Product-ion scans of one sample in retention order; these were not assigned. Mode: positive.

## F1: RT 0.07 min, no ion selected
strong (>30%): 150.100 194.000
medium (5-30%): 156.100

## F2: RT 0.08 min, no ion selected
strong (>30%): 150.100 194.000
medium (5-30%): 156.100

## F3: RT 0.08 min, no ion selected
strong (>30%): 150.100 194.000
medium (5-30%): 156.100

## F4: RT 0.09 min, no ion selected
strong (>30%): 150.100 194.000
medium (5-30%): 156.100

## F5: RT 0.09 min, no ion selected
strong (>30%): 150.100 194.000
medium (5-30%): 156.100

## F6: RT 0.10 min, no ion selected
strong (>30%): 150.100 194.000
medium (5-30%): 156.100

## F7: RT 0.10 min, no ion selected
strong (>30%): 150.100 194.000
medium (5-30%): 156.100

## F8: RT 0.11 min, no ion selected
strong (>30%): 150.100 194.000
medium (5-30%): 156.100

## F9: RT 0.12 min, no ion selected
strong (>30%): 150.100 194.000
medium (5-30%): 156.100

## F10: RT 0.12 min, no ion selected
strong (>30%): 150.100 194.000
medium (5-30%): 156.100

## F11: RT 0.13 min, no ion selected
strong (>30%): 150.100 194.000
medium (5-30%): 156.100

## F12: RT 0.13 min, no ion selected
strong (>30%): 150.100 194.000
medium (5-30%): 156.100

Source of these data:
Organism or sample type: Mus musculus
Instrument: Waters Xevo-TQ-S
Preparation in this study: Frozen liver (~25 mg) extracted with methanol:water:chloroform with 13C/15N amino acid internal standards; polar phase dried, reconstituted in tributylamine/acetic acid; ion-pair reversed-phase UPLC (HSS T3) on Xevo TQ-S.
Run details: material: Liver; treatment: TCDD; time: 28 days; method: ion-pair reversed phase LC-MS/MS, Xevo TQ-S; dose: 3.0 microgram per kilogram
Study: Prj171 Mm TCDD RDDR-28D Male
